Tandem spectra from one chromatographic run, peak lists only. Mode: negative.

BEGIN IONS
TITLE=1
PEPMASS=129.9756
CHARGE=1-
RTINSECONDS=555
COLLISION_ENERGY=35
61.9881 100
END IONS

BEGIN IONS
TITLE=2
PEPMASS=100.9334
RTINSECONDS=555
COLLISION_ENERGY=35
57.3457 94
60.1750 100
61.5558 79
69.6049 88
94.1874 90
END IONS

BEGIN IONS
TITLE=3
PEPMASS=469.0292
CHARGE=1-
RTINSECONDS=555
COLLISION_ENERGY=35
61.9881 58
92.9953 9
112.9851 25
129.9755 60
146.9656 9
197.9627 10
204.9892 8
228.9895 13
264.9893 46
266.9863 16
278.9862 44
284.9955 86
294.9804 8
298.9931 16
305.0014 100
316.9831 16
325.0080 63
342.9799 8
344.9778 39
345.0144 36
362.9887 10
364.9836 21
END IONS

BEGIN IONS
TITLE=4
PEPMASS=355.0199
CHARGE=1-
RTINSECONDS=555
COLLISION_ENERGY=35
52.9418 18
92.9952 33
95.9634 18
116.9955 45
142.1799 20
150.9465 20
154.9920 31
166.9922 23
178.9918 26
182.0610 19
190.9923 42
204.9890 68
210.9986 82
216.9891 38
228.9886 49
231.0047 85
251.0115 36
266.9863 100
274.9953 27
294.9813 51
314.9866 61
334.9929 27
END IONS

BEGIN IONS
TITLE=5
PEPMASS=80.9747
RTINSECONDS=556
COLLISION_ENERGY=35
60.9366 98
73.2788 100
END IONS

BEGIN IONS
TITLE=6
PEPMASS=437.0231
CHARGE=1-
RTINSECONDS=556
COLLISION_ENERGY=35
61.9879 34
136.9318 14
164.9269 46
174.9557 24
216.9888 24
244.9846 15
252.9893 58
266.9862 100
272.9953 97
286.9923 22
288.9894 15
290.9859 20
293.0019 83
304.9831 18
310.9760 13
311.1687 15
313.0085 44
316.9843 12
330.9815 15
332.9779 45
336.9915 19
397.7313 12
END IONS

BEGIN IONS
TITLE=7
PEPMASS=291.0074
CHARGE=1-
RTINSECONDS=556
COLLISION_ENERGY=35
57.9071 15
90.1128 16
92.9952 25
109.0465 15
116.9953 36
119.9179 15
149.9855 16
154.9920 21
162.9988 31
166.9923 54
186.9986 100
187.2247 14
202.0899 25
204.9895 42
207.0046 29
224.7890 17
230.9875 17
270.9813 36
END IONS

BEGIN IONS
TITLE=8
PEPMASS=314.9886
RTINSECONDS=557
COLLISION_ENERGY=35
50.0060 11
68.9954 100
112.9853 81
126.8927 10
206.9866 15
228.9894 15
234.9835 13
236.8020 11
268.7601 12
314.9885 11
END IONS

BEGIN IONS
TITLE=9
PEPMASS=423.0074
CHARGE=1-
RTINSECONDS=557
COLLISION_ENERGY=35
61.9879 18
89.1198 4
92.9954 5
150.9463 4
180.9893 5
192.9904 5
218.9826 5
228.9895 8
236.9274 4
242.9867 6
248.9955 11
256.9833 8
266.9867 8
276.9903 6
278.9861 100
292.9835 8
296.9964 6
298.9921 83
316.9814 5
318.9986 37
339.0054 13
342.9827 5
END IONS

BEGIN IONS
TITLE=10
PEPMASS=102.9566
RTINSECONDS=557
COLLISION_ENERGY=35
50.6742 67
51.7319 97
61.6794 65
69.2873 73
69.7644 78
81.7629 82
90.6486 100
93.1046 74
95.7457 77
95.7820 67
99.4556 75
END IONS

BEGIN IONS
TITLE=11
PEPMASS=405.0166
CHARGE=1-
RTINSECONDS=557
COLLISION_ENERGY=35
61.9879 28
68.9953 14
92.9954 12
192.9895 11
204.9891 32
216.9889 11
232.9846 14
238.9942 15
240.9894 73
241.8375 10
254.9859 100
260.9955 75
281.0018 55
295.7970 11
298.9763 14
301.0074 20
304.9850 11
316.9832 12
320.9771 23
324.9908 18
340.9847 17
384.9915 10
END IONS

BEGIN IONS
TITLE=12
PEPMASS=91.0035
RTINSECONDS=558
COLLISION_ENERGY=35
54.1983 100
54.4505 99
55.8162 100
62.7348 79
80.2463 97
80.3829 84
88.4379 87
END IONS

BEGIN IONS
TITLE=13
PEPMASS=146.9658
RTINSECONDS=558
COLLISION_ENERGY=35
61.9881 100
END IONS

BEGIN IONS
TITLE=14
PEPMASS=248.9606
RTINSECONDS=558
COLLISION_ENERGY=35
92.9194 5
112.9853 100
136.9096 4
END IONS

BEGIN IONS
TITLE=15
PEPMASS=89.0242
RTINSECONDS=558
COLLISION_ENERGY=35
50.1907 13
55.1368 13
61.2085 13
61.2102 11
64.0925 14
65.4018 11
85.6075 12
86.1479 12
86.1510 12
89.0242 100
END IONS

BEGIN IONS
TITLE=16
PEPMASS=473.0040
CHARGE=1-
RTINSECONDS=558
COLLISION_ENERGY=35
56.9294 3
61.9879 12
112.9852 5
183.0264 4
204.9892 4
228.9891 4
264.9908 4
278.9862 15
284.9964 4
298.9925 8
306.9808 9
328.9829 100
329.9863 4
346.9948 4
348.9890 61
352.9844 4
368.9951 27
392.9782 4
END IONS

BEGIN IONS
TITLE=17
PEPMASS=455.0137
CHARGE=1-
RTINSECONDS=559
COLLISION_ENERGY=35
61.9879 16
97.8686 5
111.0062 5
112.9853 11
136.8943 5
192.9890 8
204.9888 7
240.9897 14
254.9860 9
278.9868 6
290.9859 100
304.9831 27
306.9813 8
310.9922 74
326.9866 5
328.9831 10
330.9987 65
334.9751 7
351.0042 17
354.9827 8
374.9880 6
394.9966 5
END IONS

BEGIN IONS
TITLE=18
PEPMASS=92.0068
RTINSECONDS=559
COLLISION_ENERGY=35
51.0429 94
58.3669 86
60.2102 94
63.4111 80
64.5367 83
68.8925 89
73.8466 90
77.3435 100
82.9403 86
END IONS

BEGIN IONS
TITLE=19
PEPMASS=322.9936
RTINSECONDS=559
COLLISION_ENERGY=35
53.9157 13
61.9881 57
68.9954 36
92.9953 20
96.9597 20
102.9563 13
112.9852 22
119.9466 52
129.9756 16
154.9921 31
166.9922 16
178.9923 38
192.9895 24
198.9983 37
216.9893 76
219.0049 42
232.9845 15
254.9861 30
262.9955 22
282.9815 100
282.9983 22
302.9862 35
END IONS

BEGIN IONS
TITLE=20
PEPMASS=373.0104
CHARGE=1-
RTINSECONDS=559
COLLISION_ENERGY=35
58.9072 10
61.9880 9
90.9752 8
92.9955 10
146.9606 19
163.8113 8
174.9557 10
192.9891 10
215.7671 8
216.9893 16
228.9892 100
242.9865 39
248.9957 85
266.9865 28
269.0015 49
272.9792 13
289.0085 13
292.9850 13
312.9903 16
332.9763 18
351.8435 9
352.9829 10
END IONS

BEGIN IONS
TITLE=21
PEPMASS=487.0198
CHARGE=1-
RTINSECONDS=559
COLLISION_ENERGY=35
61.9879 13
112.9852 5
146.9655 16
204.9891 6
252.9893 8
266.9862 17
272.9958 11
293.0023 5
299.0121 5
300.9905 5
302.9861 98
316.9826 25
318.9806 10
322.9923 100
338.9868 5
340.9824 5
342.9785 6
342.9989 58
363.0049 37
382.9746 6
383.0114 11
406.9973 5
END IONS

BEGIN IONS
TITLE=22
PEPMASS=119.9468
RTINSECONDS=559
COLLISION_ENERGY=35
52.0777 5
56.9663 5
58.9651 4
61.9881 100
END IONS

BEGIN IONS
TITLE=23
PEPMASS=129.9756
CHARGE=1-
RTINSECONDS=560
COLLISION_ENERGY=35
61.9881 100
END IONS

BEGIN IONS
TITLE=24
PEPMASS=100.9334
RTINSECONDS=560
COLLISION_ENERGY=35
59.1434 100
85.6238 93
88.3263 93
90.5532 95
92.9059 90
END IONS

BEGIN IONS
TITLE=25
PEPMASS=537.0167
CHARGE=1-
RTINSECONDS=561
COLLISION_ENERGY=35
61.9881 23
61.9896 4
92.1194 5
112.9852 15
126.9992 5
129.9755 40
131.9141 4
146.9656 6
204.9893 7
214.9937 4
265.9507 6
302.9865 16
321.0779 5
322.9925 17
328.2935 5
342.9982 9
352.9828 100
372.9891 63
392.9958 42
408.8772 5
413.0014 23
433.0092 12
END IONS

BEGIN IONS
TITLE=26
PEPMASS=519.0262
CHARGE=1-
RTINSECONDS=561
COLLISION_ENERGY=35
61.9879 22
112.9854 8
253.2489 7
264.9905 15
266.9869 9
278.9863 19
284.9958 10
298.9908 8
305.0013 8
314.9863 100
325.1852 10
328.9828 34
332.9977 8
334.9921 97
354.9987 88
366.9815 11
375.0043 50
394.9754 22
395.0094 31
398.9891 10
414.9788 12
418.9945 7
END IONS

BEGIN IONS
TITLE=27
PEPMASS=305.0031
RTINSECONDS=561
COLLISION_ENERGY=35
149.9973 37
150.0041 28
154.9922 61
158.8138 21
170.0777 20
178.9922 86
209.8711 26
216.9888 99
244.9843 85
264.9916 100
281.9226 22
284.9978 26
END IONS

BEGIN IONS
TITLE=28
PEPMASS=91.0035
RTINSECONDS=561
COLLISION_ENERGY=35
52.5663 100
53.5724 85
54.6593 85
55.5849 89
58.9008 85
70.0335 92
70.0357 90
85.4230 83
88.8105 94
END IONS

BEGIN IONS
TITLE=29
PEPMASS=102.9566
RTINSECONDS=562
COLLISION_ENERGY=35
56.0382 100
57.8325 77
67.7404 72
85.5444 80
92.0363 85
95.5857 87
END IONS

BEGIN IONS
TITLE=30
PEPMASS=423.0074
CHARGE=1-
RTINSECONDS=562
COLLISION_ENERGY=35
61.9284 5
61.9880 10
62.0464 5
92.9953 11
192.9892 7
228.9887 9
248.9956 10
266.9861 16
276.9908 8
278.9861 100
292.9828 12
294.9822 7
296.9965 10
298.9920 78
299.0273 5
316.9835 5
318.9986 42
322.9758 10
339.0037 7
342.9815 9
347.8088 5
362.9883 6
END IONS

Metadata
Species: Vibrio cholerae
Instrument: Thermo Fusion Orbitrap
Strain: N16961 background
Material: bacterial cells
Method: rp neg
This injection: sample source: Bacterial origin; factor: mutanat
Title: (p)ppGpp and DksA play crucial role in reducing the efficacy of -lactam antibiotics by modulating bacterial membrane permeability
